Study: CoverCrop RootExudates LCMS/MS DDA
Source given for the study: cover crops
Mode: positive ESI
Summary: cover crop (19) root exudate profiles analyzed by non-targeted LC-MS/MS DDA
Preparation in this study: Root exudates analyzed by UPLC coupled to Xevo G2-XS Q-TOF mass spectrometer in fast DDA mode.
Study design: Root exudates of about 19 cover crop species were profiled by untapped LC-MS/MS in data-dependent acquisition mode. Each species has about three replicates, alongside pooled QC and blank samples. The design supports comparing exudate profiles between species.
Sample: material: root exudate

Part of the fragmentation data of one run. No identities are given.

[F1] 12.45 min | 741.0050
[[117.103,34] | [177.113,18] | [222.083,40] | [265.118,20] | [360.140,19] | [459.797,25] | [510.832,22] | [517.343,34] | [685.160,24] | [701.469,22] | [707.472,100] | [707.950,29] | [708.491,26] | [729.446,22]]

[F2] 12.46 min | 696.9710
[[97.068,9] | [115.083,17] | [131.070,11] | [143.112,9] | [159.137,14] | [193.136,10] | [255.162,15] | [311.292,100] | [311.309,42] | [312.297,16] | [498.340,29] | [551.451,12] | [625.382,10] | [648.253,10]]

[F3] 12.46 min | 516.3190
[[85.064,50] | [111.081,56] | [172.011,56] | [254.215,56] | [274.966,56] | [304.099,56] | [405.177,100] | [475.317,89] | [475.334,90] | [475.383,60] | [476.343,90] | [495.334,93] | [504.832,52] | [506.651,56]]

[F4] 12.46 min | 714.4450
[[131.064,36] | [133.084,100] | [174.121,33] | [257.249,38] | [367.270,48] | [427.293,33] | [492.055,48] | [573.488,73] | [605.033,67] | [636.060,57] | [657.483,33] | [679.401,40] | [685.458,44] | [691.760,35]]

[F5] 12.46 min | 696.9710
[[87.051,8] | [99.085,15] | [115.073,8] | [117.095,9] | [131.069,18] | [133.086,17] | [193.118,11] | [210.159,9] | [215.143,10] | [233.179,10] | [311.294,100] | [389.251,11] | [469.352,8] | [587.272,8]]

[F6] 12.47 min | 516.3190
[[89.062,50] | [110.103,43] | [123.125,42] | [243.223,36] | [245.927,50] | [276.164,39] | [430.320,37] | [475.319,100] | [475.342,42] | [476.320,57] | [495.308,79] | [495.323,62] | [495.834,96] | [499.262,40]]

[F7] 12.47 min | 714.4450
[[71.087,96] | [116.036,51] | [117.088,100] | [279.175,60] | [441.267,51] | [467.816,53] | [543.424,54] | [573.498,51] | [609.435,63] | [611.731,51] | [630.343,56] | [685.483,98] | [686.479,91] | [709.642,79]]

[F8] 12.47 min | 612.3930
[[611.910,2] | [612.410,100]]

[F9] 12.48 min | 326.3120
[[102.089,3] | [117.067,3] | [123.117,3] | [139.064,9] | [151.082,3] | [172.129,3] | [200.200,4] | [202.154,3] | [242.081,3] | [255.117,3] | [256.266,100] | [257.271,14] | [285.156,5] | [298.324,3]]

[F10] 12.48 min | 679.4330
[[117.097,54] | [175.136,49] | [179.120,38] | [205.156,33] | [209.074,35] | [250.199,43] | [349.256,38] | [361.172,35] | [371.258,100] | [465.344,58] | [477.330,42] | [616.390,40] | [635.486,55] | [675.407,42]]

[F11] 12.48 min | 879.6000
[[177.100,2] | [295.986,1] | [422.245,3] | [452.375,1] | [501.201,1] | [599.874,3] | [612.413,4] | [673.434,2] | [825.655,1] | [834.265,1] | [836.346,1] | [846.563,2] | [847.056,1] | [879.602,100]]

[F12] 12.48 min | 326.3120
[[83.090,3] | [88.079,6] | [89.115,3] | [119.053,3] | [123.042,2] | [159.090,4] | [204.102,3] | [212.148,2] | [256.263,100] | [257.261,5] | [285.088,5] | [285.106,9] | [286.114,4] | [310.080,3]]

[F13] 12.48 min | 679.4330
[[101.064,44] | [109.028,53] | [117.089,69] | [175.145,76] | [219.162,76] | [275.199,75] | [465.342,100] | [465.365,44] | [546.378,49] | [603.467,44] | [617.360,56] | [627.539,46] | [665.638,51] | [669.011,47]]

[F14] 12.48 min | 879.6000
[[115.078,2] | [175.126,1] | [276.917,2] | [432.291,2] | [636.295,1] | [650.079,1] | [663.262,1] | [697.036,2] | [760.514,1] | [805.016,1] | [811.458,2] | [831.623,3] | [847.569,2] | [879.599,100]]

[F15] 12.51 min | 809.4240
[[115.040,2] | [133.083,2] | [267.186,2] | [290.273,2] | [400.025,2] | [517.219,2] | [551.305,2] | [564.182,2] | [635.469,2] | [652.435,2] | [688.960,2] | [779.514,2] | [801.787,3] | [809.430,100]]

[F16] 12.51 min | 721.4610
[[115.076,59] | [177.116,61] | [289.121,67] | [294.250,72] | [319.201,63] | [497.394,63] | [529.887,72] | [545.906,65] | [567.893,63] | [680.407,83] | [687.404,72] | [687.946,67] | [692.425,100] | [707.539,65]]

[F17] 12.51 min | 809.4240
[[197.093,3] | [362.259,2] | [424.259,2] | [503.305,2] | [568.429,2] | [619.513,2] | [687.942,3] | [697.397,2] | [701.651,3] | [725.884,3] | [769.378,5] | [773.557,3] | [793.486,3] | [809.432,100]]

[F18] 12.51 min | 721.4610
[[115.072,3] | [227.141,2] | [259.992,3] | [313.274,2] | [338.044,2] | [377.015,2] | [460.319,3] | [518.871,2] | [572.056,2] | [581.542,4] | [663.448,2] | [676.319,3] | [699.115,5] | [721.467,100]]

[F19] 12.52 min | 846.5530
[[394.199,1] | [443.280,2] | [513.837,2] | [526.373,1] | [531.125,1] | [587.376,1] | [589.076,2] | [663.445,1] | [667.464,2] | [759.582,2] | [760.976,2] | [818.474,2] | [828.558,1] | [846.561,100]]

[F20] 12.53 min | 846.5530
[[175.137,2] | [291.213,2] | [419.366,2] | [494.262,6] | [516.845,2] | [622.980,2] | [634.769,2] | [639.610,2] | [660.418,2] | [720.438,2] | [744.927,2] | [829.541,2] | [841.790,2] | [846.556,100]]

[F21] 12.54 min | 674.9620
[[131.074,30] | [186.121,36] | [219.181,26] | [244.174,33] | [259.156,24] | [280.177,32] | [338.352,30] | [447.303,50] | [505.370,31] | [512.421,35] | [586.362,34] | [641.432,36] | [642.446,100] | [661.461,33]]

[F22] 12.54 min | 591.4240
[[142.121,38] | [181.074,63] | [243.136,43] | [275.250,49] | [295.233,44] | [303.230,59] | [370.199,63] | [426.209,63] | [535.183,100] | [546.418,43] | [553.428,63] | [570.854,53] | [572.032,71] | [573.034,43]]

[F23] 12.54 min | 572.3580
[[106.952,25] | [111.115,28] | [233.079,30] | [245.119,33] | [289.101,38] | [311.188,38] | [312.247,35] | [399.301,35] | [472.353,28] | [481.278,45] | [487.751,26] | [515.286,27] | [526.276,37] | [555.361,100]]

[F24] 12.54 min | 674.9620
[[117.092,63] | [131.071,69] | [175.136,82] | [179.113,48] | [242.153,70] | [247.150,44] | [325.105,58] | [441.281,42] | [478.779,60] | [507.287,54] | [621.435,58] | [641.432,100] | [641.934,44] | [641.965,55]]

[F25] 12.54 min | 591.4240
[[97.105,53] | [173.063,52] | [216.919,38] | [257.107,39] | [268.226,39] | [278.168,100] | [291.273,42] | [337.081,47] | [378.295,41] | [381.287,45] | [447.313,39] | [555.429,61] | [574.337,61] | [588.509,48]]

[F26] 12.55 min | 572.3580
[[71.087,2] | [95.086,3] | [101.061,4] | [113.107,2] | [133.088,2] | [255.147,2] | [289.106,10] | [300.982,4] | [393.367,8] | [459.392,2] | [490.952,3] | [531.411,4] | [538.759,2] | [572.365,100]]

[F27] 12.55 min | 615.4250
[[131.071,33] | [133.085,31] | [137.136,32] | [223.064,46] | [257.165,33] | [333.278,46] | [343.149,32] | [383.315,33] | [448.251,32] | [487.546,100] | [515.370,38] | [547.614,41] | [550.977,32] | [602.322,46]]

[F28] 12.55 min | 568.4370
[[110.092,13] | [133.083,9] | [138.090,77] | [155.118,13] | [156.103,43] | [238.178,100] | [238.190,24] | [256.187,20] | [257.212,9] | [274.065,11] | [312.224,11] | [313.265,13] | [550.440,42] | [568.436,21]]

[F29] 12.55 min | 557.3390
[[133.098,100] | [138.071,80] | [204.101,65] | [217.166,52] | [219.093,50] | [285.251,52] | [404.240,85] | [405.224,59] | [456.368,76] | [471.378,52] | [509.396,80] | [515.270,78] | [521.328,61] | [540.359,52]]

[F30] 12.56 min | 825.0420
[[117.058,2] | [157.130,2] | [273.140,2] | [403.471,1] | [407.418,1] | [536.426,4] | [603.187,2] | [643.685,2] | [673.503,1] | [674.524,1] | [766.494,1] | [789.538,2] | [821.796,1] | [825.042,100]]

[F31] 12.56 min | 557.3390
[[89.061,100] | [118.091,32] | [177.124,68] | [199.005,40] | [273.147,71] | [297.033,50] | [388.357,32] | [400.130,57] | [428.279,35] | [449.735,99] | [517.292,43] | [521.292,38] | [539.359,37] | [554.140,75]]

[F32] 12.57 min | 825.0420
[[307.211,1] | [531.163,1] | [603.421,1] | [641.424,2] | [649.763,2] | [691.848,2] | [699.285,1] | [750.533,2] | [752.546,1] | [768.507,1] | [774.484,1] | [797.378,1] | [804.181,3] | [825.045,100]]

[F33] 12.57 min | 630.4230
[[117.089,100] | [118.104,30] | [157.108,26] | [159.134,42] | [161.122,31] | [175.137,47] | [176.144,34] | [186.133,74] | [291.224,34] | [349.952,32] | [416.933,35] | [469.209,40] | [573.373,62] | [603.405,38]]

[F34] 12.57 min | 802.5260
[[117.090,1] | [224.137,1] | [278.068,1] | [327.333,1] | [365.206,2] | [455.344,2] | [562.247,4] | [642.202,2] | [685.526,1] | [743.464,2] | [750.532,2] | [768.381,1] | [772.495,1] | [802.527,100]]

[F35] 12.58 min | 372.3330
[[101.065,72] | [152.105,55] | [161.039,100] | [162.061,49] | [173.100,57] | [203.092,53] | [211.028,57] | [231.126,62] | [261.163,51] | [283.259,60] | [299.195,53] | [304.215,53] | [323.283,60] | [356.231,51]]

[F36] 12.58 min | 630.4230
[[115.078,32] | [117.086,51] | [117.094,100] | [149.118,35] | [158.126,32] | [175.131,35] | [177.116,34] | [186.134,55] | [389.261,83] | [429.286,81] | [447.295,36] | [561.293,36] | [586.464,37] | [621.442,62]]

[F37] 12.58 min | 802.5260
[[159.143,1] | [309.131,1] | [324.185,1] | [449.743,1] | [479.273,2] | [577.060,2] | [625.199,1] | [631.513,1] | [644.371,1] | [657.096,1] | [667.129,1] | [686.023,2] | [780.388,1] | [802.532,100]]

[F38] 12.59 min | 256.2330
[[55.054,21] | [65.041,10] | [67.056,10] | [88.078,100] | [97.070,33] | [101.022,9] | [102.090,47] | [116.103,8] | [116.109,23] | [121.108,46] | [144.139,16] | [166.154,9] | [172.179,26] | [186.198,11]]

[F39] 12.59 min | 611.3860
[[57.073,100] | [59.050,57] | [89.063,54] | [133.087,49] | [135.086,88] | [138.058,37] | [283.271,38] | [311.278,41] | [311.298,100] | [381.374,40] | [571.371,41] | [575.308,41] | [576.422,51] | [582.883,38]]

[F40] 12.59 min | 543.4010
[[95.086,61] | [202.165,63] | [213.100,47] | [215.083,41] | [277.087,55] | [306.155,45] | [314.184,59] | [350.278,45] | [447.257,63] | [483.341,65] | [487.291,51] | [503.307,88] | [503.421,100] | [516.286,49]]

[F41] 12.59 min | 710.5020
[[199.114,31] | [200.095,36] | [223.146,79] | [224.166,34] | [257.245,40] | [314.196,31] | [377.088,100] | [406.986,51] | [439.159,34] | [448.657,74] | [488.375,31] | [497.073,84] | [623.377,36] | [692.412,37]]

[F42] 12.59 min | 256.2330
[[69.072,27] | [74.062,45] | [88.078,100] | [95.088,24] | [102.090,83] | [102.095,77] | [103.095,33] | [107.093,50] | [116.102,42] | [116.110,64] | [121.103,24] | [121.110,24] | [130.126,65] | [150.132,28]]

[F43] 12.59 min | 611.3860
[[103.079,48] | [117.097,80] | [149.020,34] | [173.131,43] | [175.131,51] | [215.046,38] | [226.233,43] | [233.810,39] | [313.274,34] | [313.309,78] | [366.957,41] | [436.725,33] | [512.773,100] | [608.344,35]]

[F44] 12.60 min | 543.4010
[[183.045,23] | [207.100,24] | [238.256,51] | [301.121,23] | [317.117,100] | [373.898,55] | [409.012,34] | [461.049,26] | [498.276,41] | [503.302,27] | [503.315,54] | [504.363,38] | [516.344,37] | [524.347,29]]

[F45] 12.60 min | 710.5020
[[117.087,61] | [147.095,76] | [161.133,59] | [207.145,71] | [244.202,71] | [273.217,59] | [279.164,100] | [461.353,88] | [469.421,59] | [586.530,61] | [591.134,98] | [674.450,56] | [674.936,68] | [675.438,63]]

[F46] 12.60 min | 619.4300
[[108.084,46] | [115.073,35] | [117.091,100] | [157.097,20] | [171.116,16] | [175.130,63] | [175.135,24] | [208.143,25] | [210.126,16] | [233.180,26] | [252.276,16] | [322.199,16] | [556.336,33] | [584.411,15]]

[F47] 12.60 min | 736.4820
[[117.090,55] | [412.203,61] | [423.039,98] | [438.895,73] | [505.350,66] | [627.857,64] | [633.509,73] | [649.914,57] | [651.725,57] | [663.434,59] | [673.441,57] | [695.384,100] | [701.451,66] | [714.975,59]]

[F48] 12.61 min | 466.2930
[[90.093,19] | [167.108,18] | [181.093,19] | [229.204,74] | [274.169,100] | [306.235,19] | [326.274,19] | [383.230,20] | [394.270,22] | [425.266,60] | [425.293,95] | [425.316,26] | [426.287,35] | [439.371,33]]

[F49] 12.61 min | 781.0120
[[117.089,1] | [165.053,1] | [193.128,1] | [352.118,1] | [357.166,2] | [508.823,1] | [633.844,1] | [634.199,1] | [648.150,2] | [702.787,1] | [734.442,1] | [763.534,1] | [766.836,1] | [781.019,100]]

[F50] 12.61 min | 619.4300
[[59.048,47] | [101.098,20] | [101.105,29] | [108.097,56] | [117.090,84] | [117.098,100] | [175.140,67] | [233.171,21] | [233.183,38] | [233.196,19] | [490.363,23] | [531.200,20] | [561.371,21] | [600.731,30]]

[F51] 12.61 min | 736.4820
[[175.134,1] | [267.175,1] | [281.290,1] | [395.081,1] | [527.076,1] | [530.504,1] | [563.422,1] | [635.315,1] | [660.398,1] | [688.556,1] | [699.493,1] | [719.482,1] | [721.490,1] | [736.493,100]]

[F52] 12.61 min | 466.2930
[[95.089,28] | [123.947,33] | [143.952,26] | [176.106,31] | [199.066,34] | [206.125,24] | [210.178,24] | [240.275,40] | [269.171,47] | [299.166,24] | [376.258,29] | [383.142,28] | [425.304,100] | [448.362,28]]

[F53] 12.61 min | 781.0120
[[304.083,1] | [406.013,1] | [441.304,1] | [517.934,1] | [534.472,1] | [640.928,1] | [676.443,1] | [698.966,1] | [720.877,1] | [721.450,1] | [737.585,1] | [753.511,2] | [764.119,1] | [781.017,100]]

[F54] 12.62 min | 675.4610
[[59.052,3] | [115.079,7] | [175.137,5] | [264.101,4] | [280.174,5] | [338.342,100] | [339.348,17] | [601.916,4] | [641.432,45] | [641.933,31] | [642.421,10] | [642.439,7] | [658.850,4] | [675.461,26]]

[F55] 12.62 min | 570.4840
[[133.082,16] | [193.203,12] | [245.224,14] | [262.255,63] | [262.266,15] | [272.259,14] | [280.261,27] | [298.274,36] | [396.009,21] | [516.488,21] | [534.487,33] | [552.492,100] | [552.514,75] | [553.504,60]]

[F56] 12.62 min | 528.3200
[[144.076,16] | [181.965,22] | [213.170,18] | [274.182,15] | [290.885,13] | [305.212,15] | [390.075,16] | [444.201,15] | [457.207,25] | [487.342,23] | [488.313,18] | [488.338,28] | [489.308,16] | [528.325,100]]

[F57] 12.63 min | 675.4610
[[223.139,11] | [338.333,14] | [338.348,41] | [339.343,10] | [477.916,9] | [557.869,9] | [641.426,100] | [641.938,74] | [642.419,17] | [642.444,18] | [642.930,11] | [657.467,8] | [669.754,9] | [675.471,27]]

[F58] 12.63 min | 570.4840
[[133.093,17] | [178.118,12] | [203.185,21] | [262.250,72] | [262.264,36] | [272.261,15] | [280.255,22] | [280.270,39] | [298.267,16] | [316.275,17] | [535.329,13] | [535.496,21] | [552.499,100] | [553.500,17]]

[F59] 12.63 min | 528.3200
[[127.077,40] | [135.119,43] | [162.142,57] | [178.118,51] | [179.175,40] | [315.273,60] | [329.198,40] | [358.189,53] | [387.165,53] | [432.390,49] | [471.032,45] | [483.350,100] | [487.279,49] | [511.332,42]]

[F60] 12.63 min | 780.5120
[[117.097,1] | [417.197,1] | [682.400,1] | [752.009,1] | [772.988,1] | [780.518,100]]

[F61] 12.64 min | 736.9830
[[74.095,37] | [153.058,65] | [371.234,62] | [400.162,35] | [457.326,38] | [483.355,37] | [576.217,40] | [595.994,51] | [598.383,44] | [633.175,78] | [653.523,37] | [695.372,100] | [720.237,62] | [723.506,44]]

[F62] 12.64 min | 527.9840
[[99.084,19] | [109.101,18] | [204.955,19] | [223.161,33] | [305.217,22] | [328.271,100] | [345.116,42] | [346.109,20] | [429.276,24] | [453.416,23] | [462.319,21] | [477.211,55] | [492.727,20] | [501.301,30]]

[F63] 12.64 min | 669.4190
[[164.109,4] | [169.102,6] | [221.150,4] | [333.200,6] | [358.220,4] | [441.141,4] | [441.326,8] | [447.419,4] | [571.487,7] | [580.453,4] | [588.427,5] | [641.424,24] | [641.938,13] | [669.426,100]]

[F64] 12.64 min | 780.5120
[[275.202,1] | [459.304,1] | [555.129,1] | [582.556,1] | [619.318,1] | [663.318,1] | [709.477,1] | [753.141,1] | [760.461,1] | [766.516,1] | [780.517,100]]

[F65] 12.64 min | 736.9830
[[127.069,1] | [291.224,2] | [369.218,1] | [422.269,1] | [434.046,1] | [453.143,1] | [471.903,1] | [548.930,1] | [570.111,1] | [694.438,2] | [695.471,1] | [709.459,1] | [727.481,1] | [736.992,100]]

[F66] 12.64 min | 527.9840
[[117.085,45] | [241.023,51] | [283.254,43] | [311.127,77] | [374.966,42] | [383.306,40] | [441.344,40] | [492.519,100] | [500.268,47] | [501.324,89] | [508.240,64] | [510.263,51] | [510.282,51] | [510.457,72]]

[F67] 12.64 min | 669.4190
[[108.087,12] | [123.082,5] | [144.074,7] | [166.089,5] | [392.259,10] | [423.192,9] | [537.339,9] | [538.338,7] | [601.655,6] | [605.383,8] | [640.943,8] | [641.438,43] | [641.939,28] | [669.422,100]]

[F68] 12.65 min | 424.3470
[[101.062,13] | [110.067,12] | [111.042,20] | [111.049,22] | [128.065,41] | [128.071,50] | [129.056,25] | [157.053,12] | [175.149,12] | [182.153,58] | [185.033,11] | [210.149,100] | [210.160,37] | [383.187,16]]

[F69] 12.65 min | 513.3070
[[121.097,26] | [147.106,34] | [187.118,41] | [228.187,40] | [258.266,30] | [295.200,32] | [345.186,33] | [389.273,26] | [413.395,28] | [414.347,41] | [452.417,26] | [472.379,100] | [472.418,52] | [495.224,26]]

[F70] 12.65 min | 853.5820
[[85.076,2] | [398.894,3] | [505.082,1] | [604.894,1] | [655.458,2] | [658.269,2] | [728.099,1] | [728.985,2] | [729.497,1] | [785.811,1] | [797.097,2] | [820.480,1] | [849.040,3] | [853.587,100]]

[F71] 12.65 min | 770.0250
[[117.058,41] | [135.083,24] | [175.096,26] | [193.100,29] | [233.167,31] | [273.173,61] | [310.206,25] | [319.922,34] | [389.222,30] | [553.962,37] | [674.176,24] | [736.985,26] | [737.006,100] | [737.463,59]]

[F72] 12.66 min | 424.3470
[[71.088,4] | [100.078,6] | [105.074,7] | [110.059,4] | [111.040,11] | [123.120,4] | [128.071,48] | [129.062,5] | [182.156,32] | [183.155,7] | [210.150,100] | [214.133,5] | [266.208,3] | [384.316,4]]

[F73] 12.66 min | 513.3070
[[89.061,87] | [203.183,42] | [231.118,69] | [256.153,50] | [257.272,38] | [263.089,38] | [283.188,71] | [305.286,50] | [407.811,100] | [449.343,50] | [472.378,38] | [475.365,54] | [487.317,44] | [496.415,40]]

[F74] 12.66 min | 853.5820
[[178.125,2] | [442.735,2] | [504.506,2] | [517.585,2] | [547.796,3] | [623.935,2] | [781.379,2] | [798.559,2] | [816.518,4] | [816.540,2] | [825.517,2] | [831.839,2] | [845.875,4] | [853.581,100]]

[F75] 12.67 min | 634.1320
[[81.085,39] | [165.103,100] | [369.019,42] | [425.768,66] | [433.352,87] | [517.382,40] | [526.224,42] | [535.348,45] | [562.816,44] | [572.422,47] | [589.421,89] | [619.935,48] | [622.406,42] | [622.898,48]]

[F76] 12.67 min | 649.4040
[[117.093,100] | [173.115,10] | [175.130,45] | [175.136,19] | [259.065,11] | [291.222,13] | [292.128,14] | [312.333,28] | [349.250,11] | [391.304,23] | [449.364,13] | [545.297,11] | [622.222,12] | [638.135,11]]

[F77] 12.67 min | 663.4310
[[117.091,87] | [175.134,41] | [295.162,100] | [343.212,43] | [390.167,44] | [413.150,56] | [435.204,40] | [473.080,46] | [551.330,43] | [559.023,49] | [586.500,40] | [592.358,43] | [617.612,73] | [622.240,54]]

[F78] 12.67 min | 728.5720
[[85.103,20] | [133.093,19] | [258.259,28] | [271.266,90] | [271.275,44] | [285.282,44] | [297.217,22] | [315.287,100] | [329.301,40] | [573.751,31] | [576.404,21] | [579.088,28] | [641.464,27] | [716.479,43]]

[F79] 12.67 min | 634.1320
[[163.112,29] | [283.028,31] | [301.187,32] | [327.194,55] | [327.310,29] | [336.242,35] | [360.218,62] | [407.345,34] | [527.078,39] | [557.826,32] | [593.374,40] | [598.351,34] | [604.570,33] | [629.726,100]]

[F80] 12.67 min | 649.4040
[[108.090,31] | [117.090,100] | [149.060,28] | [166.126,39] | [233.174,24] | [233.185,21] | [251.197,40] | [368.385,20] | [430.269,27] | [431.262,20] | [443.318,20] | [475.156,23] | [487.182,20] | [504.182,20]]

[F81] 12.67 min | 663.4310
[[117.092,85] | [257.029,48] | [291.235,73] | [299.147,52] | [330.170,48] | [388.896,58] | [391.245,46] | [434.432,46] | [435.201,79] | [462.377,50] | [535.975,52] | [552.329,73] | [627.410,100] | [634.523,50]]

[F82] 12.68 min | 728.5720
[[103.074,48] | [169.194,26] | [271.261,100] | [271.269,50] | [315.295,34] | [329.324,25] | [414.205,25] | [475.412,26] | [535.410,31] | [543.435,40] | [646.956,45] | [694.145,33] | [708.600,25] | [728.568,25]]

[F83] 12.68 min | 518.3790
[[129.018,19] | [139.010,20] | [157.019,35] | [185.080,100] | [186.098,25] | [203.095,23] | [204.096,15] | [231.091,19] | [231.103,21] | [457.336,19] | [478.512,15] | [479.363,20] | [501.447,19] | [506.343,18]]

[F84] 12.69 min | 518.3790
[[129.018,26] | [129.027,11] | [147.033,11] | [154.024,10] | [157.016,17] | [185.079,35] | [185.086,15] | [186.088,24] | [203.089,25] | [249.105,17] | [419.386,11] | [473.369,9] | [501.243,18] | [518.374,100]]

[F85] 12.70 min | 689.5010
[[64.896,2] | [117.097,2] | [175.133,2] | [215.147,4] | [275.078,2] | [335.677,2] | [360.236,2] | [423.289,2] | [549.487,3] | [577.235,2] | [635.736,2] | [656.395,2] | [661.446,2] | [689.501,100]]

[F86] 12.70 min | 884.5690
[[117.094,1] | [177.137,2] | [605.308,2] | [612.801,3] | [653.558,2] | [700.477,2] | [731.180,2] | [780.252,2] | [796.457,1] | [843.345,1] | [848.509,1] | [876.550,1] | [879.770,1] | [884.565,100]]

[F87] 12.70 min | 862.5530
[[485.370,1] | [544.805,1] | [569.323,1] | [577.859,1] | [609.394,1] | [635.124,1] | [659.398,1] | [722.957,1] | [727.406,1] | [737.446,1] | [821.977,1] | [844.392,1] | [845.469,2] | [862.548,100]]

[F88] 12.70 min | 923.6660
[[249.128,5] | [302.101,5] | [583.023,2] | [587.410,2] | [641.925,3] | [642.427,2] | [650.426,2] | [653.650,2] | [712.616,2] | [780.453,3] | [842.950,3] | [907.024,2] | [907.650,2] | [923.661,100]]

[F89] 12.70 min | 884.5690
[[95.087,1] | [267.174,2] | [418.292,1] | [460.130,1] | [474.262,1] | [515.332,1] | [532.885,1] | [666.022,1] | [689.965,1] | [715.460,1] | [717.434,1] | [732.778,1] | [837.152,1] | [884.569,100]]

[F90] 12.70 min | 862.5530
[[124.084,1] | [228.979,1] | [439.271,1] | [443.347,1] | [475.146,1] | [483.358,1] | [560.123,1] | [571.305,1] | [597.374,1] | [695.507,4] | [732.439,1] | [780.981,1] | [848.996,1] | [862.554,100]]

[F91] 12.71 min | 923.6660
[[115.075,3] | [196.130,2] | [297.325,7] | [307.212,3] | [315.131,3] | [524.083,3] | [727.306,2] | [764.268,3] | [773.631,3] | [778.214,3] | [838.980,3] | [884.173,3] | [915.055,3] | [923.661,100]]
